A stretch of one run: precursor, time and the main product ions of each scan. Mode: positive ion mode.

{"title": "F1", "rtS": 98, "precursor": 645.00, "mz": [205.07, 299.06, 316.63, 352.20, 381.44, 382.88, 387.82, 391.50, 409.05, 424.48, 452.04, 453.14, 454.92, 469.04, 479.34, 481.82, 493.45, 516.22, 533.94, 549.79, 624.16, 645.01], "RelativeIntensity": [176, 168, 184, 184, 336, 208, 208, 208, 168, 168, 184, 272, 288, 176, 376, 216, 240, 184, 304, 184, 192, 1000]}

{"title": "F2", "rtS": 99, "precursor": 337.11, "mz": [138.00, 143.01, 157.03, 227.97, 232.93, 238.06, 263.89, 268.94, 272.12, 277.21, 291.65, 295.89, 301.00, 305.10, 310.91, 315.01, 325.57, 330.89, 331.20, 337.02, 337.11, 337.19], "RelativeIntensity": [59, 83, 56, 80, 67, 48, 56, 48, 48, 53, 88, 51, 61, 51, 53, 75, 64, 51, 110, 51, 1000, 43]}

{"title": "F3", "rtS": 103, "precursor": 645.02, "mz": [119.05, 187.95, 196.90, 237.03, 337.21, 342.33, 348.33, 383.14, 384.92, 415.86, 416.88, 439.53, 441.39, 529.79, 531.76, 549.58, 568.85, 580.06, 581.99, 625.35, 629.83, 645.01], "RelativeIntensity": [493, 373, 284, 612, 313, 433, 507, 299, 269, 343, 388, 358, 433, 328, 313, 478, 313, 507, 343, 448, 388, 1000]}

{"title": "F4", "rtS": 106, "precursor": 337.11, "mz": [134.00, 144.98, 164.99, 225.04, 239.95, 244.94, 250.95, 260.70, 262.95, 269.40, 288.87, 289.92, 294.13, 296.82, 299.94, 306.86, 308.42, 327.91, 335.18, 337.05, 337.11], "RelativeIntensity": [58, 96, 47, 67, 82, 58, 105, 96, 82, 61, 76, 93, 61, 87, 114, 47, 82, 64, 76, 58, 1000]}

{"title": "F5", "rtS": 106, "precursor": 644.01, "mz": [186.92, 286.90, 290.93, 331.22, 345.18, 348.53, 390.75, 436.26, 455.12, 474.40, 483.95, 490.73, 495.95, 499.84, 534.48, 539.16, 573.42, 584.93, 590.30, 607.55, 641.01, 644.01], "RelativeIntensity": [83, 116, 74, 68, 86, 71, 74, 74, 151, 71, 68, 71, 65, 71, 89, 104, 74, 74, 65, 98, 74, 1000]}

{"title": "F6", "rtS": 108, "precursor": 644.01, "mz": [213.93, 258.87, 296.51, 322.41, 376.48, 403.03, 404.89, 448.88, 477.87, 478.94, 485.29, 490.45, 500.17, 531.50, 545.96, 550.63, 559.39, 570.39, 599.49, 629.10, 641.03, 644.01], "RelativeIntensity": [69, 76, 109, 91, 73, 73, 66, 118, 97, 79, 76, 73, 100, 79, 79, 97, 79, 69, 76, 106, 73, 1000]}

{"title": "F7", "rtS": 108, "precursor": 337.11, "mz": [123.06, 134.97, 154.94, 196.09, 231.97, 238.04, 253.86, 273.01, 276.90, 284.91, 295.20, 303.93, 309.40, 319.19, 321.84, 331.23, 337.04, 337.11], "RelativeIntensity": [83, 64, 77, 54, 77, 64, 90, 67, 128, 74, 70, 119, 106, 54, 80, 109, 106, 1000]}

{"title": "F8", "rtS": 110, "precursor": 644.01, "mz": [121.96, 254.93, 332.08, 337.02, 363.34, 411.02, 418.99, 430.31, 450.78, 484.28, 502.81, 511.43, 522.98, 530.86, 537.39, 546.17, 549.46, 574.81, 597.79, 610.06, 643.88, 644.01], "RelativeIntensity": [97, 114, 166, 141, 76, 83, 97, 72, 83, 124, 110, 76, 79, 90, 103, 90, 76, 100, 76, 76, 197, 1000]}

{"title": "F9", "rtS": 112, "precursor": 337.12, "mz": [122.06, 158.93, 208.94, 210.86, 246.00, 248.91, 252.95, 254.11, 254.85, 256.74, 258.45, 288.98, 289.17, 293.37, 294.91, 310.92, 312.07, 330.92, 331.20, 331.22, 337.11, 337.23], "RelativeIntensity": [60, 55, 47, 50, 63, 52, 68, 68, 63, 50, 87, 102, 87, 66, 42, 42, 73, 60, 47, 60, 1000, 68]}

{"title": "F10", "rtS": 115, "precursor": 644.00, "mz": [237.03, 292.34, 332.83, 355.90, 377.02, 400.01, 402.85, 448.89, 450.88, 470.84, 489.43, 493.95, 528.42, 529.89, 530.84, 544.01, 546.47, 569.46, 577.84, 586.66, 643.78, 644.01], "RelativeIntensity": [99, 76, 73, 73, 79, 96, 66, 66, 83, 86, 76, 175, 96, 69, 66, 63, 76, 102, 76, 69, 73, 1000]}

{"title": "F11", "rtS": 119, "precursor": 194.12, "mz": [89.08, 95.09, 99.99, 107.06, 134.09, 135.05, 136.05, 146.04, 152.96, 152.98, 157.08, 169.18, 170.98, 171.00, 177.01, 178.12, 191.03, 194.05, 194.09, 194.12], "RelativeIntensity": [75, 49, 52, 45, 45, 122, 54, 47, 61, 63, 59, 52, 40, 52, 70, 61, 49, 101, 77, 1000]}

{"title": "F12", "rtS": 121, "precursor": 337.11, "mz": [102.69, 133.01, 165.01, 169.06, 174.00, 184.01, 210.04, 239.04, 241.51, 251.91, 258.94, 268.17, 275.02, 277.01, 295.21, 295.90, 298.90, 302.44, 307.56, 322.07, 331.23, 337.11], "RelativeIntensity": [45, 38, 36, 39, 44, 50, 38, 39, 62, 41, 38, 41, 56, 38, 56, 38, 59, 44, 36, 36, 127, 1000]}

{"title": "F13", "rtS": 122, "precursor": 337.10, "mz": [97.97, 105.51, 142.98, 168.05, 185.09, 194.97, 197.04, 211.98, 224.98, 228.96, 233.31, 239.89, 250.94, 256.06, 275.12, 295.16, 299.49, 303.73, 309.39, 314.95, 337.11, 337.20], "RelativeIntensity": [86, 86, 73, 92, 58, 63, 60, 58, 68, 60, 81, 58, 131, 68, 76, 68, 60, 99, 71, 76, 1000, 76]}

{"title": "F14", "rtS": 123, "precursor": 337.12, "mz": [112.96, 146.01, 157.04, 158.97, 171.70, 191.96, 245.12, 246.52, 261.93, 264.94, 271.10, 278.95, 285.95, 286.89, 298.90, 314.11, 319.20, 326.38, 331.23, 332.24, 337.11, 337.21], "RelativeIntensity": [35, 37, 32, 46, 42, 29, 29, 63, 35, 45, 31, 45, 39, 49, 37, 37, 35, 31, 122, 35, 1000, 34]}

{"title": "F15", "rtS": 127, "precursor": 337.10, "mz": [136.93, 152.04, 157.00, 165.27, 179.03, 202.97, 231.96, 251.05, 266.91, 270.43, 272.44, 273.10, 274.90, 277.65, 288.89, 306.92, 312.94, 313.43, 331.21, 337.06, 337.11, 337.21], "RelativeIntensity": [52, 77, 86, 77, 55, 50, 68, 41, 50, 64, 45, 43, 48, 50, 66, 107, 50, 61, 48, 105, 1000, 55]}

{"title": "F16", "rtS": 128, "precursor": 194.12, "mz": [95.09, 107.06, 112.09, 135.05, 143.01, 151.96, 154.57, 165.01, 165.06, 182.41, 183.04, 187.96, 194.12], "RelativeIntensity": [86, 73, 95, 568, 83, 83, 57, 86, 76, 98, 63, 60, 1000]}

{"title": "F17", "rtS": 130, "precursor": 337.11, "mz": [84.97, 128.30, 149.07, 161.05, 189.01, 221.09, 231.06, 233.01, 245.43, 256.88, 270.47, 271.06, 313.18, 313.41, 314.91, 315.26, 315.93, 316.99, 331.21, 337.11], "RelativeIntensity": [31, 77, 37, 37, 61, 31, 42, 44, 57, 35, 40, 74, 64, 37, 29, 39, 44, 39, 129, 1000]}

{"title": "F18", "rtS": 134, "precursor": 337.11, "mz": [149.07, 185.01, 194.96, 195.02, 196.90, 214.93, 230.89, 231.50, 239.68, 240.92, 266.95, 268.92, 277.13, 278.12, 290.96, 316.95, 319.09, 319.44, 322.08, 331.00, 337.10, 337.16], "RelativeIntensity": [46, 31, 40, 37, 44, 38, 31, 59, 37, 33, 42, 46, 55, 55, 49, 110, 46, 46, 44, 37, 1000, 40]}

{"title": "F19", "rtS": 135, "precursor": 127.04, "mz": [75.49, 82.07, 84.97, 88.04, 102.98, 103.98, 108.05, 115.99, 120.99, 127.05, 127.16], "RelativeIntensity": [122, 68, 1000, 108, 108, 76, 44, 56, 42, 589, 66]}

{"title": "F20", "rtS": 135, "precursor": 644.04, "mz": [183.96, 214.96, 268.96, 317.50, 319.62, 351.86, 354.94, 371.23, 386.87, 388.00, 409.30, 461.81, 473.49, 475.51, 493.14, 498.47, 505.96, 526.30, 527.41, 543.40, 588.21, 644.01], "RelativeIntensity": [124, 76, 62, 79, 68, 141, 100, 112, 94, 88, 144, 68, 71, 68, 68, 68, 74, 79, 82, 115, 88, 1000]}

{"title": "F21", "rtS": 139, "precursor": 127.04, "mz": [84.97, 85.97, 102.98, 103.98, 112.53, 112.98, 124.52, 127.05], "RelativeIntensity": [1000, 61, 272, 112, 70, 67, 96, 721]}

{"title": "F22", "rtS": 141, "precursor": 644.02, "mz": [186.09, 272.95, 277.00, 304.37, 310.96, 328.91, 358.80, 366.80, 376.83, 419.05, 433.87, 461.89, 472.42, 472.89, 490.55, 515.72, 542.00, 557.34, 563.13, 625.00, 643.95, 644.01], "RelativeIntensity": [76, 76, 72, 100, 72, 175, 96, 76, 117, 107, 107, 96, 89, 79, 100, 100, 103, 134, 79, 82, 89, 1000]}

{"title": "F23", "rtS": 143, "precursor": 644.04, "mz": [224.94, 247.09, 250.98, 319.20, 339.22, 339.79, 378.98, 416.35, 450.96, 460.00, 473.68, 479.81, 497.47, 502.88, 509.35, 511.80, 594.61, 598.39, 613.91, 614.48, 618.82, 644.01], "RelativeIntensity": [68, 68, 68, 71, 92, 75, 71, 88, 99, 95, 88, 99, 95, 85, 85, 75, 92, 78, 82, 95, 71, 1000]}

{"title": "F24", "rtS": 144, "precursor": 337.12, "mz": [176.90, 237.03, 264.96, 266.88, 273.99, 277.10, 282.14, 289.45, 290.96, 292.94, 297.00, 302.90, 305.92, 315.89, 326.92, 330.92, 331.24, 335.17, 337.06, 337.11, 337.20, 337.27], "RelativeIntensity": [35, 35, 37, 55, 72, 39, 61, 80, 45, 41, 47, 49, 43, 39, 39, 35, 137, 43, 45, 1000, 35, 37]}

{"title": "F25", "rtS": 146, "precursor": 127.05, "mz": [84.97, 85.06, 85.97, 109.04, 110.04, 111.99, 114.03, 120.99, 122.99, 127.04], "RelativeIntensity": [628, 98, 120, 57, 123, 91, 104, 114, 117, 1000]}

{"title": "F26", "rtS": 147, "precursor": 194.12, "mz": [114.96, 135.05, 135.07, 136.06, 136.94, 137.07, 154.95, 160.93, 170.96, 170.98, 171.00, 180.89, 193.94, 194.08, 194.12], "RelativeIntensity": [53, 323, 72, 69, 100, 107, 66, 56, 56, 66, 72, 85, 60, 78, 1000]}

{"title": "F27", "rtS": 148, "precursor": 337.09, "mz": [98.97, 101.96, 139.00, 149.00, 165.00, 176.00, 185.05, 189.94, 249.04, 252.15, 257.97, 259.95, 267.91, 291.09, 310.96, 314.91, 322.52, 331.15, 331.22, 337.05, 337.11, 337.22], "RelativeIntensity": [72, 72, 53, 74, 61, 51, 51, 104, 51, 109, 53, 56, 59, 85, 74, 117, 74, 64, 66, 117, 1000, 74]}

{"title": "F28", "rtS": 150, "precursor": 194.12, "mz": [131.01, 134.95, 135.05, 143.98, 152.09, 158.51, 159.02, 163.01, 170.98, 171.01, 172.57, 173.97, 177.08, 189.01, 194.12], "RelativeIntensity": [81, 56, 398, 65, 54, 83, 110, 70, 46, 86, 62, 67, 56, 67, 1000]}

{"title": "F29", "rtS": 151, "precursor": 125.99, "mz": [84.97, 85.97, 102.96, 102.98, 115.95, 120.99, 124.07, 126.06], "RelativeIntensity": [1000, 46, 63, 63, 41, 49, 98, 51]}

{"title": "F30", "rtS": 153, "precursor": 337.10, "mz": [132.93, 185.09, 189.07, 192.07, 214.91, 226.97, 233.96, 236.05, 260.93, 261.93, 270.99, 272.46, 283.57, 284.13, 290.09, 300.95, 302.02, 312.46, 313.53, 331.22, 337.03, 337.11], "RelativeIntensity": [68, 61, 68, 65, 58, 119, 65, 71, 58, 74, 74, 61, 129, 110, 65, 65, 103, 90, 61, 97, 71, 1000]}

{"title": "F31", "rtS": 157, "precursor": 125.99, "mz": [81.08, 84.97, 102.98, 112.00, 112.53], "RelativeIntensity": [47, 1000, 112, 42, 41]}

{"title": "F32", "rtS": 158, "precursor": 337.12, "mz": [79.06, 136.91, 169.00, 185.47, 193.96, 195.04, 199.05, 202.52, 215.03, 266.08, 270.44, 274.91, 288.92, 301.97, 310.92, 313.21, 318.99, 319.29, 331.22, 335.46, 337.07, 337.11], "RelativeIntensity": [69, 47, 39, 73, 50, 80, 54, 52, 50, 54, 56, 41, 43, 54, 69, 60, 50, 52, 54, 67, 101, 1000]}

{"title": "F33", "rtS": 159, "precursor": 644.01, "mz": [324.71, 345.06, 380.84, 384.04, 410.79, 414.75, 455.52, 463.12, 483.88, 486.97, 488.87, 498.52, 522.98, 583.59, 585.23, 588.80, 602.02, 622.03, 643.86, 643.96, 644.01, 644.13], "RelativeIntensity": [92, 102, 73, 175, 108, 136, 133, 89, 83, 76, 102, 92, 89, 156, 76, 95, 114, 108, 130, 203, 1000, 83]}

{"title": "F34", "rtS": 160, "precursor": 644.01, "mz": [229.15, 249.04, 261.95, 304.99, 381.10, 383.18, 399.26, 407.92, 413.19, 416.49, 442.79, 457.21, 489.55, 513.99, 532.17, 549.22, 553.20, 582.00, 585.99, 601.03, 641.45, 644.01], "RelativeIntensity": [86, 95, 65, 86, 89, 65, 95, 65, 71, 107, 74, 83, 65, 101, 110, 107, 92, 71, 74, 89, 95, 1000]}

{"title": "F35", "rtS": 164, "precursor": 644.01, "mz": [168.93, 306.08, 376.93, 426.84, 430.78, 449.15, 477.37, 489.34, 491.95, 498.83, 498.91, 502.87, 506.75, 523.28, 542.62, 544.88, 548.94, 565.80, 577.22, 593.49, 614.44, 644.01], "RelativeIntensity": [78, 88, 69, 81, 66, 75, 69, 94, 78, 66, 75, 103, 109, 81, 137, 84, 84, 91, 72, 69, 88, 1000]}

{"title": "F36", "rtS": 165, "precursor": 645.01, "mz": [295.44, 307.74, 314.99, 318.83, 411.91, 420.31, 448.19, 460.37, 487.65, 493.12, 495.92, 506.87, 517.01, 523.21, 534.40, 554.11, 557.04, 583.91, 602.02, 604.40, 622.03, 645.02], "RelativeIntensity": [356, 356, 274, 315, 288, 384, 507, 356, 534, 329, 384, 315, 384, 329, 575, 411, 301, 452, 343, 329, 370, 1000]}

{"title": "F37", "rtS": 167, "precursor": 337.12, "mz": [139.02, 162.12, 165.52, 167.07, 173.02, 217.06, 275.04, 275.06, 284.09, 293.37, 293.69, 294.92, 296.43, 297.30, 299.07, 309.93, 314.51, 331.22, 332.22, 332.95, 337.11, 337.20], "RelativeIntensity": [78, 65, 59, 59, 92, 54, 62, 51, 65, 51, 84, 51, 54, 57, 62, 81, 51, 138, 59, 65, 1000, 78]}

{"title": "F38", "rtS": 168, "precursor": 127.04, "mz": [84.97, 98.52, 102.98, 120.99, 124.04, 127.04, 127.18, 127.25], "RelativeIntensity": [1000, 79, 335, 129, 82, 377, 45, 69]}

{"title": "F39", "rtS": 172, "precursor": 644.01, "mz": [206.99, 218.06, 234.93, 242.77, 252.03, 337.01, 345.87, 371.21, 437.55, 440.09, 448.83, 460.41, 478.91, 510.68, 533.12, 552.75, 560.00, 561.83, 568.44, 581.98, 605.12, 644.01], "RelativeIntensity": [74, 68, 92, 101, 68, 127, 77, 104, 71, 74, 77, 77, 77, 77, 101, 77, 95, 107, 77, 83, 139, 1000]}

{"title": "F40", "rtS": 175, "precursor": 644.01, "mz": [136.08, 173.02, 193.00, 328.01, 332.80, 337.48, 367.26, 374.07, 377.76, 401.26, 418.15, 433.16, 497.12, 506.94, 512.82, 563.58, 569.80, 580.40, 582.01, 587.65, 641.85, 644.02], "RelativeIntensity": [90, 124, 85, 99, 82, 85, 71, 90, 71, 130, 76, 79, 68, 71, 76, 71, 68, 79, 73, 71, 76, 1000]}

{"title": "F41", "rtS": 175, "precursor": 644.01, "mz": [161.08, 351.96, 399.91, 423.35, 423.97, 451.70, 458.80, 462.65, 473.26, 507.96, 510.02, 514.33, 516.52, 525.26, 545.78, 545.88, 561.68, 575.72, 622.04, 641.01, 643.93, 644.01], "RelativeIntensity": [72, 77, 77, 77, 95, 77, 72, 67, 72, 77, 77, 70, 85, 75, 67, 72, 72, 103, 85, 67, 80, 1000]}

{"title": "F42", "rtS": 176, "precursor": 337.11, "mz": [105.94, 177.02, 177.04, 182.96, 217.97, 233.85, 242.10, 247.00, 256.94, 266.86, 269.22, 272.91, 278.94, 279.06, 284.95, 287.12, 315.57, 315.88, 319.20, 337.04, 337.11, 337.30], "RelativeIntensity": [110, 97, 107, 90, 104, 107, 70, 70, 114, 90, 94, 164, 77, 74, 70, 74, 87, 94, 84, 117, 1000, 107]}

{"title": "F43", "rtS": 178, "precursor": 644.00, "mz": [139.09, 217.01, 222.94, 256.91, 352.94, 362.57, 393.78, 394.20, 406.48, 436.90, 462.87, 521.95, 544.56, 563.95, 566.80, 577.23, 578.83, 580.83, 582.06, 591.85, 643.96, 644.02], "RelativeIntensity": [122, 125, 78, 78, 106, 88, 78, 78, 112, 75, 75, 122, 91, 112, 97, 119, 97, 91, 94, 78, 181, 1000]}

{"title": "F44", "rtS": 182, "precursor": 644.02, "mz": [86.11, 233.93, 251.90, 272.88, 336.05, 339.82, 366.14, 369.95, 385.44, 406.93, 419.86, 471.72, 506.39, 517.87, 525.96, 540.42, 540.84, 601.96, 620.94, 622.02, 641.21, 644.01], "RelativeIntensity": [79, 86, 105, 76, 108, 76, 79, 83, 124, 89, 76, 76, 108, 76, 92, 121, 83, 89, 108, 92, 79, 1000]}

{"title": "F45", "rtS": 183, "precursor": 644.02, "mz": [172.08, 237.02, 306.88, 316.89, 334.48, 409.30, 461.54, 469.46, 506.00, 518.93, 520.52, 534.09, 542.51, 549.55, 549.87, 556.07, 581.47, 602.03, 605.24, 608.75, 622.98, 644.02], "RelativeIntensity": [85, 101, 80, 67, 77, 77, 69, 69, 77, 99, 88, 149, 88, 75, 85, 85, 80, 75, 69, 112, 109, 1000]}

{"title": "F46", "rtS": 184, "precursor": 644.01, "mz": [131.02, 158.97, 161.01, 233.01, 334.28, 355.80, 358.98, 379.18, 430.40, 447.56, 484.99, 496.84, 503.47, 506.13, 526.20, 538.56, 564.08, 574.34, 586.88, 612.00, 615.35, 644.02], "RelativeIntensity": [108, 75, 108, 82, 111, 111, 105, 85, 82, 148, 82, 92, 98, 95, 89, 85, 105, 95, 108, 134, 82, 1000]}

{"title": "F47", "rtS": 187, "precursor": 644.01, "mz": [227.06, 245.12, 364.56, 383.16, 394.62, 417.87, 419.85, 420.83, 468.58, 473.48, 483.36, 495.80, 496.06, 506.17, 530.48, 595.21, 599.98, 622.03, 627.59, 641.00, 644.01, 644.21], "RelativeIntensity": [72, 69, 80, 93, 75, 82, 67, 69, 67, 59, 72, 67, 67, 62, 62, 108, 69, 69, 116, 111, 1000, 62]}

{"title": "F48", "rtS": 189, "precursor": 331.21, "mz": [149.07, 165.01, 165.06, 170.98, 207.22, 210.52, 230.94, 253.04, 260.99, 274.96, 275.51, 277.45, 288.08, 289.08, 291.53, 304.06, 304.92, 306.94, 313.06, 314.55, 329.19, 331.21], "RelativeIntensity": [125, 58, 45, 53, 47, 56, 45, 47, 62, 71, 58, 69, 53, 62, 53, 60, 53, 58, 47, 53, 145, 1000]}

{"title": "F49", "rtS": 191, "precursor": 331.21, "mz": [89.16, 149.06, 163.94, 165.12, 179.04, 191.53, 205.01, 218.99, 234.97, 249.05, 261.01, 264.05, 273.63, 283.02, 287.51, 294.09, 302.95, 309.91, 314.88, 328.42, 329.20, 331.21], "RelativeIntensity": [82, 50, 41, 39, 35, 56, 37, 45, 39, 48, 48, 48, 52, 45, 37, 50, 37, 50, 37, 43, 106, 1000]}

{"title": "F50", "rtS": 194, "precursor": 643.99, "mz": [121.07, 204.99, 207.93, 273.01, 283.85, 332.91, 333.95, 395.85, 448.79, 449.78, 469.88, 471.37, 542.97, 545.96, 547.24, 562.71, 594.82, 601.61, 640.86, 641.02, 643.61, 644.01], "RelativeIntensity": [86, 105, 75, 91, 70, 70, 78, 91, 67, 67, 75, 70, 78, 105, 105, 67, 72, 67, 86, 86, 67, 1000]}

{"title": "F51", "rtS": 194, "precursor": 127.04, "mz": [81.04, 84.05, 84.97, 102.98, 108.05, 121.01, 124.54, 127.04, 127.09], "RelativeIntensity": [99, 96, 1000, 75, 65, 89, 150, 539, 123]}

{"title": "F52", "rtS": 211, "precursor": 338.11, "mz": [154.97, 172.89, 179.53, 184.98, 206.91, 227.99, 231.95, 269.01, 270.94, 271.16, 279.09, 284.41, 284.95, 298.20, 303.00, 305.58, 306.95, 312.03, 313.41, 315.96, 338.11, 338.20], "RelativeIntensity": [107, 133, 200, 240, 113, 180, 173, 180, 133, 193, 120, 273, 173, 133, 153, 227, 107, 160, 127, 200, 1000, 113]}

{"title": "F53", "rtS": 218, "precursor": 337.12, "mz": [107.08, 112.08, 176.00, 202.96, 234.95, 252.89, 258.88, 258.93, 270.88, 275.10, 298.99, 299.90, 300.94, 303.11, 307.95, 310.95, 313.21, 320.05, 331.22, 332.22, 337.11, 337.19], "RelativeIntensity": [44, 39, 59, 38, 54, 48, 48, 62, 36, 35, 35, 38, 56, 42, 44, 62, 68, 45, 41, 36, 1000, 133]}

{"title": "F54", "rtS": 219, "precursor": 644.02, "mz": [93.07, 133.09, 295.05, 305.18, 306.84, 334.06, 342.73, 352.10, 372.52, 381.85, 426.76, 460.88, 466.33, 486.90, 510.96, 573.64, 581.02, 581.50, 622.04, 638.02, 641.51, 644.01], "RelativeIntensity": [91, 78, 78, 74, 112, 108, 112, 108, 101, 98, 81, 105, 84, 95, 118, 95, 78, 108, 84, 88, 179, 1000]}

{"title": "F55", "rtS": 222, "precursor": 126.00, "mz": [84.97, 102.98, 104.98, 108.05, 120.99, 126.10], "RelativeIntensity": [1000, 372, 66, 85, 57, 69]}

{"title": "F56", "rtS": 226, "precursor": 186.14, "mz": [75.03, 83.09, 93.04, 121.07, 127.10, 145.11, 151.57, 153.96, 162.57, 163.01, 163.12, 163.95, 163.99, 164.12, 164.97, 165.12, 168.07, 181.13, 181.96, 182.02, 183.51, 186.14], "RelativeIntensity": [102, 96, 98, 91, 165, 150, 65, 57, 70, 87, 1000, 102, 67, 185, 65, 67, 57, 478, 156, 109, 70, 228]}

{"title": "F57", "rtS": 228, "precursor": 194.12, "mz": [82.95, 105.01, 109.93, 129.03, 135.05, 151.12, 157.08, 163.06, 170.00, 170.97, 179.56, 194.09, 194.12], "RelativeIntensity": [84, 81, 59, 62, 62, 88, 81, 128, 106, 109, 81, 78, 1000]}

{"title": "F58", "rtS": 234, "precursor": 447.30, "mz": [136.92, 157.96, 159.02, 234.51, 273.94, 284.05, 346.34, 351.09, 362.54, 372.91, 380.35, 391.95, 395.35, 401.01, 408.13, 409.08, 412.68, 414.48, 439.86, 441.24, 447.25, 447.30], "RelativeIntensity": [75, 117, 72, 93, 105, 87, 102, 78, 87, 84, 123, 132, 117, 72, 84, 90, 75, 75, 105, 90, 111, 1000]}

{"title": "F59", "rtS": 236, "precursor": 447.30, "mz": [199.01, 203.08, 240.87, 243.94, 265.91, 280.87, 317.91, 332.92, 348.23, 359.24, 361.89, 369.89, 378.99, 380.12, 395.06, 395.09, 396.84, 404.99, 407.02, 415.95, 447.26, 447.30], "RelativeIntensity": [98, 87, 67, 101, 101, 81, 123, 92, 115, 78, 78, 98, 67, 73, 67, 90, 73, 92, 81, 70, 314, 1000]}

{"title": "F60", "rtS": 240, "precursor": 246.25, "mz": [106.09, 124.09, 140.93, 148.09, 152.71, 160.99, 168.99, 175.01, 179.01, 204.10, 212.47, 213.94, 222.96, 228.24, 240.92, 246.24, 246.28], "RelativeIntensity": [69, 55, 44, 83, 118, 55, 72, 52, 116, 77, 94, 61, 72, 85, 55, 1000, 91]}

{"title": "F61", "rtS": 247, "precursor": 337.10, "mz": [115.99, 134.93, 135.05, 136.08, 170.01, 197.08, 227.14, 256.80, 264.93, 269.08, 295.36, 296.77, 296.95, 303.56, 303.91, 305.11, 315.52, 331.23, 335.11, 335.17, 337.06, 337.11], "RelativeIntensity": [43, 45, 45, 65, 54, 52, 50, 47, 48, 118, 43, 48, 45, 43, 48, 48, 63, 75, 54, 67, 80, 1000]}

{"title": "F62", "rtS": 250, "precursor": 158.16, "mz": [102.10, 102.98, 103.01, 107.00, 113.01, 125.00, 127.03, 133.97, 134.99, 135.95, 135.98, 139.05, 158.12, 158.16], "RelativeIntensity": [115, 62, 56, 72, 54, 161, 69, 41, 59, 54, 59, 90, 54, 1000]}

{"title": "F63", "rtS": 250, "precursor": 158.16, "mz": [90.95, 102.10, 110.98, 117.94, 125.00, 133.97, 135.00, 135.96, 144.02, 148.02, 152.51, 154.56, 158.01, 158.11, 158.16], "RelativeIntensity": [19, 148, 15, 22, 28, 16, 18, 35, 30, 18, 24, 28, 32, 16, 1000]}

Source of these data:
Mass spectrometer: impact
Run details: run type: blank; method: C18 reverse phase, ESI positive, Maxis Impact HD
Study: Malawi Legume Study
Repository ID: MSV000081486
